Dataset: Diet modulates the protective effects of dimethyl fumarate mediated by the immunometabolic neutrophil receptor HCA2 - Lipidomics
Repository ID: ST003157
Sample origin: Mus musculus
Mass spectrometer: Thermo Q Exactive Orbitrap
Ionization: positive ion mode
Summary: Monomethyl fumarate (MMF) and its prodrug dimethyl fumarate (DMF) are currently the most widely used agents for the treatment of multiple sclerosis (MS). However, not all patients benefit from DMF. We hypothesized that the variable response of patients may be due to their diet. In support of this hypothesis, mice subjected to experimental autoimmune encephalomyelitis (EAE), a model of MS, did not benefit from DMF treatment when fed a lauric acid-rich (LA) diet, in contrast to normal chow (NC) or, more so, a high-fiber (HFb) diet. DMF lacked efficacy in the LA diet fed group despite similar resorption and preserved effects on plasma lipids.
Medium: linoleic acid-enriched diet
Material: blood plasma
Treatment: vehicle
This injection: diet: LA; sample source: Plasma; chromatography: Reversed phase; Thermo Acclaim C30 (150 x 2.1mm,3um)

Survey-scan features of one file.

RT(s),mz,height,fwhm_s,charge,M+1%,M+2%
740,785.625,3.4e5,13,-,-,-
740,886.629,3.0e5,16,-,-,-
744,615.496,4.6e6,14,1,40,-
744,890.587,3.4e6,17,1,58,-
744,928.601,1.9e6,22,-,-,-
744,728.560,1.7e6,17,1,46,-
744,811.669,1.5e6,18,-,-,-
744,1477.123,8.8e5,25,1,84,-
744,1703.201,7.9e5,44,-,-,-
747,1634.210,5.5e6,26,1,116,89
747,1427.104,4.0e6,18,1,95,49
747,984.706,3.8e6,15,1,63,21
747,575.504,3.0e6,18,1,42,-
747,1630.212,3.0e6,18,1,78,-
747,1796.314,2.8e6,15,1,112,-
747,610.541,2.3e6,15,-,-,-
747,1234.405,2.1e6,15,2,110,-
747,611.542,2.0e6,18,-,-,-
747,1590.181,1.8e6,15,1,79,-
747,1770.295,1.5e6,22,1,121,77
747,605.551,1.5e6,18,-,-,-
747,1254.412,1.2e6,15,-,-,-
747,1235.907,1.1e6,15,-,-,-
747,1792.281,6.5e5,11,-,-,-
747,1540.166,6.3e5,18,-,-,-
747,690.581,5.6e5,22,-,-,-
747,1656.221,4.7e5,22,-,-,-
751,1612.227,1.3e7,15,1,99,51
751,1564.167,6.4e6,15,1,98,50
751,1608.231,6.1e6,15,1,105,57
751,1672.224,3.5e6,26,1,106,77
751,2294.513,2.9e6,18,1,203,-
751,411.347,2.3e6,15,-,-,-
751,850.629,2.2e6,18,1,76,-
751,824.106,2.1e6,18,-,-,-
751,1635.714,2.0e6,15,2,247,-
751,1575.546,1.9e6,15,1,149,-
751,1577.054,1.8e6,15,-,-,-
751,2297.522,1.8e6,15,-,-,-
751,1253.912,1.6e6,15,-,-,-
751,1637.223,1.4e6,18,-,-,-
751,1587.542,1.2e6,15,-,-,-
751,888.650,1.1e6,18,-,-,-
751,1594.177,1.1e6,18,-,-,-
751,1617.183,1.0e6,45,-,-,-
751,1181.234,9.8e5,15,2,90,-
751,1641.705,7.1e5,22,-,-,-
751,1232.403,5.9e5,22,2,163,-
751,1571.179,5.2e5,22,-,-,-
751,810.640,3.8e5,22,-,-,-
755,766.611,8.2e6,22,1,53,15
755,1240.402,7.3e6,18,2,130,-
755,812.680,4.9e6,25,-,-,-
755,812.720,4.2e6,18,1,48,-
755,1417.085,3.5e6,15,1,77,-
755,383.315,2.9e6,18,-,-,-
755,1647.713,2.8e6,15,-,-,-
755,835.097,2.2e6,18,-,-,-
755,812.741,1.9e6,25,-,-,-
755,871.665,1.7e6,22,1,62,-
755,1464.893,1.6e6,18,1,109,86
755,1274.399,1.1e6,22,2,182,-
755,1716.203,1.1e6,18,-,-,-
755,1170.246,7.6e5,15,-,-,-
755,870.669,7.5e5,15,-,-,-
755,256.299,4.7e5,31,-,-,-
759,1187.962,5.7e6,11,1,75,-
759,850.571,4.1e6,25,1,50,-
759,848.651,3.0e6,22,1,64,-
759,439.378,2.1e6,15,-,-,-
759,1228.403,1.9e6,18,2,134,-
759,1714.195,1.9e6,18,-,-,-
759,621.449,1.4e6,15,-,-,-
759,1634.709,1.1e6,51,-,-,-
759,1275.903,1.1e6,15,-,-,-
759,1226.914,1.0e6,22,-,-,-
759,1262.897,6.3e5,22,-,-,-
759,663.454,5.7e5,44,-,-,-
762,862.631,7.9e6,17,1,54,-
762,1596.190,4.1e6,17,-,-,-
762,1665.188,6.1e5,18,-,-,-
766,1473.917,1.2e7,13,1,78,42
766,1622.205,1.1e7,17,1,115,-
766,1478.872,9.2e6,10,-,-,-
766,820.620,3.2e6,14,1,45,-
766,804.628,3.0e6,17,-,-,-
766,1403.104,2.5e6,10,-,-,-
766,1546.176,1.6e6,26,-,-,-
766,1279.821,1.2e6,22,1,85,-
769,1572.191,8.5e6,13,1,94,105
769,1611.721,6.7e6,29,1,52,-
769,1191.895,2.5e6,19,-,-,-
769,1584.218,2.2e6,19,1,90,-
769,1590.219,2.2e6,23,-,-,-
769,1645.204,1.1e6,40,-,-,-
772,1587.215,9.7e6,23,2,170,-
772,2399.834,7.6e6,19,1,68,25
772,1600.721,6.4e6,19,1,33,-
772,2006.024,6.2e6,19,-,-,-
772,2373.817,4.2e6,10,1,115,-
772,1980.002,3.8e6,13,1,176,-
772,2374.314,3.6e6,10,-,-,-
772,728.560,3.2e6,23,-,-,-
772,1980.508,2.6e6,13,2,256,-
772,1547.257,2.3e6,22,-,-,-
772,2383.314,2.0e6,19,-,-,-
772,1206.916,1.9e6,29,-,-,-
772,1749.317,1.5e6,13,-,-,-
772,2412.335,1.4e6,12,-,-,-
775,2375.319,8.8e6,12,1,120,65
775,2363.832,8.5e6,16,1,186,-
775,850.631,7.6e6,19,1,49,21
775,2364.341,6.9e6,9,2,231,-
775,754.573,6.4e6,16,1,54,-
775,2780.120,5.4e6,9,1,99,-
775,1970.026,5.2e6,12,2,148,-
775,1542.182,5.1e6,16,1,95,55
775,1972.541,4.5e6,12,-,-,-
775,1577.014,4.0e6,19,-,-,-
775,2782.638,3.8e6,12,-,-,-
775,1576.442,3.2e6,19,1,124,-
775,1577.402,2.7e6,16,-,-,-
775,2390.837,2.3e6,16,-,-,-
775,2367.843,2.3e6,9,-,-,-
775,636.556,2.1e6,16,-,-,-
775,1755.309,2.1e6,12,-,-,-
775,613.557,2.0e6,9,-,-,-
775,2383.810,2.0e6,12,1,84,-
775,1989.502,1.9e6,12,1,101,-
775,1517.170,1.9e6,12,1,53,-
775,1991.016,1.9e6,16,-,-,-
775,394.051,1.8e6,16,-,-,-
775,394.301,1.6e6,16,-,-,-
775,1862.084,1.3e6,16,-,-,-
779,1992.010,1.0e7,23,2,254,-
779,1603.690,8.3e6,16,1,65,-
779,1193.412,7.3e6,23,2,153,-
779,799.608,3.8e6,26,2,109,-
779,1615.246,2.9e6,16,-,-,-
779,2793.139,2.0e6,12,-,-,-
779,2409.830,2.0e6,16,1,132,-
779,789.759,1.7e6,16,-,-,-
779,1548.188,1.7e6,23,1,48,-
779,2372.809,1.7e6,16,-,-,-
779,2380.796,1.6e6,10,-,-,-
779,788.413,1.5e6,12,-,-,-
779,2394.831,1.3e6,12,1,125,-
779,773.591,1.1e6,16,-,-,-
781,770.571,8.0e6,13,1,47,-
781,1558.175,5.7e6,13,1,96,-
781,2398.339,5.4e6,19,1,120,95
781,2397.843,5.1e6,13,1,139,-
781,990.704,4.4e6,10,1,66,-
781,629.551,3.0e6,13,-,-,-
781,2026.002,2.6e6,23,2,197,-
781,2420.309,2.2e6,19,1,139,-
781,2003.529,1.9e6,23,2,304,-
785,1632.202,4.0e6,26,2,177,-
785,1215.933,3.3e6,13,2,170,-
785,1609.736,3.2e6,17,2,218,-
785,2420.811,3.2e6,19,1,68,-
785,2038.525,2.4e6,13,-,-,-
785,1644.231,2.3e6,10,-,-,-
785,2039.029,2.2e6,10,1,66,-
785,2432.815,1.6e6,23,-,-,-
785,1644.727,1.5e6,13,-,-,-
785,2453.811,1.3e6,19,1,140,102
785,2021.496,1.2e6,19,1,130,-
785,1640.705,8.0e5,13,2,232,-
788,833.650,1.1e7,26,1,53,16
788,864.648,8.4e6,23,1,56,15
788,1666.196,7.0e6,13,1,106,60
788,1621.262,6.4e6,16,1,109,38
788,826.572,4.4e6,29,1,42,21
788,811.100,3.9e6,16,1,17,-
788,1238.399,3.4e6,22,2,167,-
788,1666.695,2.1e6,13,-,-,-
788,1272.389,1.7e6,10,2,141,-
788,1250.427,1.3e6,20,-,-,-
788,1597.198,1.3e6,13,-,-,-
788,1307.389,9.2e5,14,-,-,-
788,1734.181,8.9e5,17,1,150,-
792,946.574,2.7e6,23,1,43,-
792,895.577,2.3e6,29,1,54,-
792,848.653,1.8e6,20,1,51,-
792,1479.137,1.6e6,14,-,-,-
792,892.604,1.3e6,20,-,-,-
792,984.708,1.2e6,10,-,-,-
792,751.527,1.2e6,20,-,-,-
792,1430.123,1.2e6,14,-,-,-
792,1207.422,1.0e6,14,-,-,-
792,847.664,8.1e5,23,-,-,-
792,734.606,7.3e5,16,-,-,-
792,902.640,6.2e5,20,-,-,-
795,1624.222,1.0e7,16,1,95,63
795,1217.411,3.3e6,10,2,118,-
795,804.632,2.9e6,16,1,45,-
795,764.641,2.5e6,10,1,55,-
795,1593.245,2.3e6,14,-,-,-
795,782.654,1.8e6,10,-,-,-
795,686.573,1.6e6,14,1,33,-
795,1251.908,1.5e6,14,1,37,-
795,1692.208,1.4e6,14,1,100,49
795,929.733,1.4e6,13,1,57,-
795,1648.212,1.1e6,13,1,111,-
795,1482.906,1.1e6,26,1,97,-
795,868.557,1.1e6,23,1,53,37
795,602.587,1.1e6,10,1,55,-
795,1252.413,1.1e6,14,-,-,-
795,1014.563,9.2e5,32,1,56,-
795,1286.403,8.6e5,10,-,-,-
795,886.628,7.8e5,20,-,-,-
795,1189.792,6.9e5,10,-,-,-
795,1499.931,6.8e5,13,1,100,-
795,813.118,6.2e5,13,-,-,-
795,1229.917,6.0e5,26,2,235,-
795,1082.548,5.7e5,29,-,-,-
795,1504.884,5.3e5,13,1,102,-
795,963.566,4.9e5,31,-,-,-
795,1260.404,4.7e5,13,-,-,-
795,1675.241,4.6e5,13,1,97,-
798,822.636,1.2e7,19,1,49,-
798,1628.255,3.9e6,16,1,75,38
798,1650.236,3.0e6,16,1,90,66
798,730.576,2.7e6,13,1,36,-
798,1595.248,1.4e6,13,-,-,-
798,848.613,1.3e6,26,1,65,-
798,691.529,1.2e6,16,1,53,-
798,823.604,1.1e6,19,2,90,-
798,589.556,8.4e5,13,-,-,-
798,1264.916,7.2e5,13,-,-,-
798,858.600,4.7e5,19,-,-,-
798,1455.137,3.4e5,28,-,-,-
798,1719.225,2.9e5,26,-,-,-
802,807.636,9.4e6,16,1,51,13
802,1398.151,8.9e6,16,1,98,43
802,904.602,8.4e6,42,1,54,14
802,860.614,7.4e6,16,1,49,-
802,1424.166,7.1e6,13,1,90,41
802,778.577,5.0e6,13,1,44,-
802,834.599,4.4e6,33,-,-,-
802,698.256,3.6e6,13,1,64,52
802,738.625,3.1e6,13,1,43,-
802,990.704,3.1e6,13,1,64,-
802,844.618,2.6e6,16,1,54,-
802,756.636,2.2e6,13,1,50,-
802,852.589,2.1e6,19,1,49,24
802,1567.226,8.3e5,13,-,-,-
802,576.572,8.1e5,13,-,-,-
802,928.602,7.9e5,19,-,-,-
802,968.711,7.5e5,26,-,-,-
802,299.258,7.1e5,13,-,-,-
802,894.572,6.8e5,39,-,-,-
802,1243.427,5.4e5,13,-,-,-
802,873.683,5.1e5,19,-,-,-
802,800.559,5.0e5,13,-,-,-
802,1450.175,4.5e5,13,-,-,-
802,837.115,4.5e5,19,-,-,-
802,818.603,3.4e5,13,-,-,-
802,804.555,2.9e5,63,-,-,-
805,570.548,1.2e7,13,1,40,10
805,1198.092,8.6e6,13,1,79,33
805,605.585,6.5e6,13,1,34,-
805,820.619,3.8e6,16,1,47,-
805,778.619,3.8e6,13,1,51,-
805,808.585,2.8e6,66,1,49,-
805,780.629,2.6e6,19,1,43,9
805,609.534,2.3e6,9,-,-,-
805,814.570,1.5e6,23,1,50,-
805,921.592,1.4e6,36,1,54,-
805,783.575,1.2e6,82,-,-,-
805,626.515,1.1e6,9,-,-,-
805,972.590,1.1e6,41,1,57,-
805,1395.190,9.8e5,13,-,-,-
805,806.569,9.2e5,69,-,-,-
805,875.624,8.3e5,16,1,55,-
805,1423.152,8.3e5,13,-,-,-
805,832.583,7.7e5,37,1,65,-
805,890.664,7.7e5,23,1,60,-
805,760.621,7.7e5,29,1,64,-
805,918.618,7.0e5,19,1,41,-
805,1534.180,7.0e5,19,1,87,-
805,780.554,6.8e5,75,-,-,-
805,346.333,6.5e5,13,-,-,-
805,1561.200,6.4e5,12,-,-,-
805,829.680,4.7e5,12,-,-,-
805,1582.179,3.4e5,16,-,-,-
805,1557.165,3.3e5,19,-,-,-
805,758.223,2.2e5,16,-,-,-
808,824.652,1.1e7,22,1,52,10
808,746.571,9.6e6,16,1,46,12
808,605.551,4.4e6,12,1,40,8
808,837.682,1.9e6,19,-,-,-
808,768.553,1.9e6,12,1,37,-
808,754.576,1.7e6,19,-,-,-
808,859.667,6.1e5,16,-,-,-
808,791.540,3.6e5,13,-,-,-
808,888.607,3.0e5,16,-,-,-
808,986.608,2.3e5,38,-,-,-
808,615.497,2.2e5,18,-,-,-
811,1470.907,1.2e6,13,1,86,41
811,603.496,5.2e5,13,-,-,-
811,858.523,4.4e5,13,-,-,-
811,1458.910,3.5e5,13,-,-,-
811,733.596,3.0e5,35,-,-,-
811,914.623,2.4e5,15,-,-,-
811,1475.935,2.2e5,13,-,-,-
814,641.512,1.7e6,28,1,45,11
814,942.696,1.6e6,13,1,59,-
814,1359.850,7.8e5,15,1,66,-
814,1492.889,7.5e5,13,1,102,-
814,1337.869,7.1e5,15,1,82,34
814,1644.277,4.3e5,14,1,104,-
814,759.612,4.1e5,29,-,-,-
814,641.588,3.2e5,13,1,51,-
814,876.571,3.2e5,71,-,-,-
814,615.571,2.8e5,31,-,-,-
814,1513.949,2.5e5,16,-,-,-
814,852.679,2.2e5,13,-,-,-
817,830.648,4.8e6,15,1,57,15
817,872.653,1.9e6,23,1,47,-
817,790.655,1.3e6,12,1,57,-
817,808.669,1.2e6,15,1,48,-
817,667.528,1.1e6,23,1,54,13
817,628.604,8.8e5,12,1,43,-
817,629.513,6.9e5,14,1,37,-
817,1496.923,5.4e5,14,1,87,32
817,548.505,5.0e5,11,-,-,-
817,969.715,4.4e5,29,1,33,-
817,1518.904,3.1e5,14,1,85,33
817,894.640,2.7e5,13,-,-,-
817,590.550,2.4e5,11,-,-,-
820,619.492,6.9e5,16,1,39,-
820,765.562,5.4e5,13,1,64,-
820,662.574,3.4e5,20,-,-,-
823,1040.578,7.4e5,38,1,56,-
823,810.636,6.6e5,19,-,-,-
823,990.746,6.6e5,13,1,76,-
823,852.647,6.1e5,22,-,-,-
823,1108.566,4.9e5,35,1,53,-
823,1012.728,4.0e5,13,1,66,-
823,614.537,3.8e5,13,-,-,-
823,806.608,3.2e5,16,-,-,-
823,881.640,2.3e5,13,1,59,-
823,886.593,2.3e5,16,1,51,-
823,783.636,2.0e5,10,-,-,-
825,565.568,1.5e6,13,1,46,-
825,587.549,7.9e5,10,1,37,-
825,761.654,7.2e5,19,1,48,-
825,796.586,5.2e5,13,1,47,-
825,665.588,5.1e5,16,-,-,-
827,916.604,4.0e5,16,1,57,-
830,826.632,9.9e6,19,1,49,-
830,846.637,4.0e6,33,1,53,-
830,831.695,3.8e6,17,1,56,15
830,848.613,1.6e6,19,1,57,-
830,853.681,9.7e5,17,1,51,-
830,868.620,6.3e5,19,1,63,-
830,639.572,5.7e5,14,1,43,-
830,718.576,5.2e5,31,1,52,-
830,1025.615,3.9e5,20,1,48,-
830,730.612,2.3e5,43,1,51,-
830,921.663,2.2e5,15,-,-,-
834,821.651,1.2e7,17,1,51,14
834,889.640,1.6e6,20,1,48,15
834,756.590,7.2e5,29,-,-,-
834,957.628,5.1e5,20,1,61,-
834,764.641,4.4e5,12,-,-,-
834,782.655,3.4e5,12,-,-,-
834,1635.279,3.0e5,15,1,108,-
834,602.588,2.3e5,12,-,-,-
834,1093.604,2.1e5,23,1,59,-
836,1492.888,8.6e6,14,1,87,41
836,1487.934,7.8e6,14,1,84,37
836,1514.869,1.5e6,14,1,93,43
836,768.931,1.1e6,17,2,78,-
836,964.730,6.4e5,14,1,45,-
836,1582.858,5.9e5,17,1,99,37
836,1452.895,5.1e5,14,1,83,69
836,1515.373,4.7e5,14,-,-,-
836,429.373,4.4e5,20,1,34,-
836,1504.382,4.2e5,14,-,-,-
836,1175.744,2.8e5,14,2,151,-
836,1168.263,2.6e5,11,2,162,-
836,1655.282,2.3e5,17,-,-,-
836,1165.253,2.2e5,11,-,-,-
840,641.513,2.7e6,14,1,45,11
840,682.636,2.5e6,17,1,48,13
840,844.688,2.2e6,17,1,54,13
840,835.666,6.8e5,31,1,28,-
840,664.625,5.8e5,11,1,47,-
840,636.557,5.1e5,17,1,35,-
840,986.719,4.0e5,23,1,62,-
840,960.706,3.9e5,14,1,68,-
840,634.576,2.8e5,14,1,44,-
840,601.520,2.7e5,17,-,-,-
840,1599.848,2.4e5,17,1,74,-
842,814.694,6.5e5,17,-,-,-
842,1481.152,5.4e5,14,1,95,41
842,649.518,3.8e5,11,-,-,-
